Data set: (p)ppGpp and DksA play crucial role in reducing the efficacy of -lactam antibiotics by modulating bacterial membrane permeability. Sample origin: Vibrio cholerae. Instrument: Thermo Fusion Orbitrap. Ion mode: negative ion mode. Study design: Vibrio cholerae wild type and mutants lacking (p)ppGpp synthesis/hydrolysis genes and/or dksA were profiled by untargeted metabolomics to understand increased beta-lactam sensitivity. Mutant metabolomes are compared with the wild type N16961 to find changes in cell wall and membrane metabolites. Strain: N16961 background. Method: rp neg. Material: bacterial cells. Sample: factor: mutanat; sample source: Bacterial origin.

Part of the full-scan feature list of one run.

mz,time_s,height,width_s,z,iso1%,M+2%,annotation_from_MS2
244.0828,256,5.4e4,5,-,-,-,
96.9599,258,4.0e4,48,-,-,-,
595.6639,260,2.5e6,9,2,51,-,
283.0686,260,3.8e5,7,-,-,-,
261.0552,260,3.2e5,7,1,11,-,C9H13N2O5S-
606.6549,260,2.3e5,7,2,48,-,
622.1195,260,1.9e5,9,2,57,-,
806.3433,260,8.7e4,5,1,34,-,
255.8222,260,6.9e4,25,-,-,-,
617.6459,260,5.9e4,7,2,39,-,
283.0372,260,5.3e4,7,-,-,-,
187.8610,261,9.6e4,83,-,-,-,
257.8193,261,7.5e4,62,-,-,-,
160.8419,261,6.9e4,103,-,-,-,
162.8390,261,6.4e4,96,-,-,-,
189.8580,261,6.1e4,69,-,-,-,
274.0935,263,4.2e6,7,1,13,1,C11H16NO7-
342.0808,263,3.0e5,5,1,12,-,C12H17NNaO9-
359.0710,263,7.4e4,5,-,-,-,
310.0701,263,6.8e4,5,-,-,-,
410.0683,263,6.3e4,5,-,-,-,
735.3059,263,5.5e4,7,-,-,-,
93.0077,263,5.0e4,21,-,-,-,
419.0159,263,4.7e4,7,-,-,-,
332.0521,263,3.9e4,7,-,-,-,
337.0891,265,3.1e5,5,-,-,-,
115.9205,265,4.6e4,23,-,-,-,
111.0198,267,4.2e4,12,-,-,-,
303.0836,269,1.4e5,5,-,-,-,C11H15N2O8-
320.0737,269,1.3e5,5,-,-,-,
165.0321,269,9.8e4,7,-,-,-,C5H10O4P-
96.9694,269,6.0e4,104,-,-,-,
101.0242,269,3.7e4,18,-,-,-,
146.9385,270,6.3e4,264,-,-,-,
287.0887,274,7.6e4,7,-,-,-,
382.5506,274,5.0e4,21,-,-,-,
131.0348,274,4.5e4,9,-,-,-,
806.3430,276,2.6e5,7,1,35,-,
296.1002,276,5.1e4,9,-,-,-,
828.3253,276,3.6e4,7,-,-,-,
178.9777,277,9.4e4,136,-,-,-,
217.1194,277,3.8e4,7,-,-,-,
523.1685,281,1.5e5,7,1,29,-,C22H27N4O11-
190.9284,283,1.0e5,317,-,-,-,
158.9784,283,6.3e4,46,-,-,-,
102.9566,283,5.4e4,18,-,-,-,
259.1301,286,8.5e4,9,1,11,-,
258.1461,286,4.6e4,7,-,-,-,
101.0242,286,4.2e4,41,-,-,-,
686.1420,290,1.2e5,7,-,-,-,C21H34N7O13P2S-
102.9566,290,5.8e4,19,-,-,-,
357.0893,293,5.2e4,5,-,-,-,
218.1034,295,2.1e5,5,-,-,-,pantothenic acid; C9H17NO5 [M-H]-
231.1351,295,1.1e5,5,-,-,-,C10H19N2O4-
185.0455,297,2.3e5,5,-,-,-,C8H9O5-
141.0556,297,1.6e5,7,-,-,-,
97.0657,297,1.1e5,5,-,-,-,
207.0275,297,7.2e4,5,-,-,-,
93.0077,297,5.2e4,30,-,-,-,
115.9205,297,5.1e4,50,-,-,-,
191.9462,299,3.8e4,74,-,-,-,
259.1301,300,5.0e4,7,-,-,-,
119.9468,306,5.6e4,50,-,-,-,
111.0198,306,4.8e4,51,-,-,-,
324.0951,307,1.1e6,5,1,13,-,C12H14N5O6-
392.0826,307,1.4e5,5,1,11,-,C13H15N5NaO8-
387.0908,307,7.1e4,5,-,-,-,
360.0719,307,5.4e4,5,-,-,-,C12H15ClN5O6-
370.1006,307,4.9e4,5,-,-,-,C13H16N5O8-
176.0386,307,3.8e4,7,-,-,-,
717.2952,309,3.0e5,7,1,35,-,C29H45N6O15-
739.2773,309,4.6e4,7,-,-,-,
309.0843,311,5.5e5,5,1,13,-,C12H13N4O6-
149.0276,311,6.5e4,7,-,-,-,
377.0717,311,5.3e4,5,-,-,-,C13H14N4NaO8-
227.1402,311,4.5e4,7,-,-,-,
728.2287,316,1.4e5,9,1,34,6,C30H34N9O13-
102.9566,318,6.6e4,18,-,-,-,
93.0077,320,5.4e4,32,-,-,-,
145.0505,322,4.4e4,23,-,-,-,
111.0198,327,4.9e4,30,-,-,-,
726.2130,332,1.2e5,9,1,33,-,
547.0638,334,1.0e5,9,2,42,-,
227.0198,336,3.8e4,7,-,-,-,
128.0174,338,8.0e4,12,-,-,-,
229.0289,339,8.0e4,9,-,-,-,
101.0242,345,3.8e4,50,-,-,-,
229.1558,350,1.2e5,7,-,-,-,C11H21N2O3-
93.0077,350,5.0e4,25,-,-,-,
340.1264,352,1.4e5,7,-,-,-,
87.0086,352,8.0e4,234,-,-,-,
330.0977,352,3.8e4,7,-,-,-,
357.1166,354,4.3e4,7,-,-,-,
183.0662,363,7.8e4,18,1,12,-,C9H11O4-
784.1504,364,1.2e5,5,1,28,-,
111.0198,364,5.3e4,28,-,-,-,
344.1829,368,5.7e4,7,-,-,-,
178.9777,378,6.1e4,58,-,-,-,
111.0198,389,4.4e4,14,-,-,-,
455.0976,396,3.7e5,7,1,18,-,flavin mononucleotide; C17H21N4O9P [M-H]-
221.9469,398,8.4e4,245,1,6,-,
93.0077,400,5.2e4,247,-,-,-,
243.1715,403,1.6e5,9,1,14,-,
130.9440,414,3.9e4,129,-,-,-,
111.0198,421,5.1e4,30,-,-,-,
421.1368,428,8.6e4,7,-,-,-,C18H21N4O8-
111.0198,428,4.9e4,39,-,-,-,
80.9747,430,7.0e4,23,-,-,-,
375.1312,430,3.9e4,7,-,-,-,
401.2408,430,3.9e4,7,-,-,-,
358.1986,433,7.8e4,7,-,-,-,
186.1135,448,4.4e4,5,-,-,-,
173.0819,467,1.2e5,7,-,-,-,
180.9893,469,6.5e4,32,-,-,-,
514.3249,469,4.6e4,7,-,-,-,
244.9855,471,1.0e5,30,1,6,-,
174.9560,472,3.1e5,341,-,-,-,
146.9658,474,1.4e6,314,-,-,-,
171.0662,474,1.0e5,9,-,-,-,C8H11O4-
191.9462,478,5.7e4,248,-,-,-,
291.0075,487,1.1e5,64,1,7,-,
343.1400,488,1.5e6,7,1,18,-,C16H23O8-
297.1345,488,2.2e5,7,-,-,-,
333.1112,488,1.8e5,7,-,-,-,
360.1302,488,6.5e4,11,-,-,-,
192.9894,488,4.3e4,66,-,-,-,
137.0243,490,9.7e4,7,-,-,-,
231.0062,494,5.1e4,27,-,-,-,
212.9956,494,4.8e4,30,-,-,-,
218.9862,494,4.2e4,18,-,-,-,
241.0106,501,6.1e4,41,-,-,-,
262.9761,501,5.4e4,11,-,-,-,
187.0975,502,4.8e5,7,1,10,-,C9H15O4-
228.9906,502,9.3e4,20,-,-,-,
209.0795,502,5.7e4,7,-,-,-,C9H14NaO4-
265.9508,502,5.1e4,169,-,-,-,
224.9957,502,3.9e4,36,-,-,-,
276.9918,504,1.5e5,51,-,-,-,C6H4F6NaO4-
247.0012,504,1.4e5,20,-,-,-,
245.0018,504,6.7e4,25,-,-,-,
171.1026,504,3.9e4,9,-,-,-,
206.9886,504,3.7e4,16,-,-,-,
259.9339,506,3.6e4,213,-,-,-,
337.0293,508,4.0e4,60,-,-,-,
336.9932,510,3.6e4,60,-,-,-,
119.9468,511,1.0e5,248,-,-,-,
310.9312,511,5.8e4,179,-,-,-,
308.9980,515,1.9e5,37,-,-,-,C7H5F7NaO4-
242.9437,515,1.0e5,238,-,-,-,
323.0137,515,8.7e4,64,1,10,20,
279.0074,515,6.8e4,21,-,-,-,
230.9862,518,7.0e4,16,-,-,-,
223.0000,518,3.8e4,50,-,-,-,
129.9756,520,2.6e5,309,-,-,-,
294.9824,520,2.0e5,11,1,8,-,
333.9383,520,5.8e4,160,-,-,-,
273.0169,520,4.5e4,98,-,-,-,
232.9855,520,4.4e4,12,-,-,-,
262.9923,522,1.0e5,11,-,-,-,
351.0088,522,4.0e4,57,-,-,-,
264.9918,524,4.4e5,11,1,6,3,
341.0042,524,1.5e5,46,1,10,-,
355.0199,524,8.5e4,57,-,-,-,
368.9994,524,5.3e4,50,-,-,-,
296.9979,526,1.7e5,11,1,6,-,
201.1132,526,8.8e4,7,-,-,-,C10H17O4-
238.9950,526,5.6e4,20,-,-,-,
240.9906,526,3.8e4,48,-,-,-,
310.9974,527,6.8e4,14,-,-,-,
248.9967,527,5.3e4,14,-,-,-,
226.9661,527,5.2e4,162,-,-,-,
121.9439,527,3.8e4,245,-,-,-,
327.9875,527,3.6e4,14,-,-,-,
246.9812,529,1.3e5,14,-,-,-,
401.9257,529,3.8e4,147,-,-,-,
358.9949,531,1.6e5,36,-,-,-,
373.0105,531,1.4e5,50,-,-,-,
387.0262,531,6.5e4,50,-,-,-,
312.9730,531,4.1e4,9,-,-,-,
180.9731,533,9.7e4,341,-,-,-,
306.9193,533,4.8e4,130,-,-,-,
386.9900,533,4.2e4,50,-,-,-,
326.9886,534,1.6e5,37,1,7,-,
405.0167,534,1.1e5,45,-,-,-,
378.9186,534,5.7e4,144,-,-,-,
418.9962,534,4.4e4,48,-,-,-,
401.0056,534,4.2e4,46,-,-,-,
268.9858,534,3.7e4,25,-,-,-,
281.0027,536,4.3e4,23,-,-,-,
238.9318,538,5.8e4,130,-,-,-,
245.0018,538,5.2e4,14,-,-,-,
329.0039,538,4.1e4,32,-,-,-,
391.0011,540,1.5e5,41,-,-,-,
253.1083,540,6.2e4,7,-,-,-,
197.9632,540,3.8e4,227,-,-,-,
344.9792,542,9.2e4,14,-,-,-,
320.9980,542,5.3e4,50,-,-,-,
361.0102,542,4.9e4,34,-,-,-,
251.0926,543,1.9e5,7,-,-,-,
256.9856,543,1.3e5,11,-,-,-,
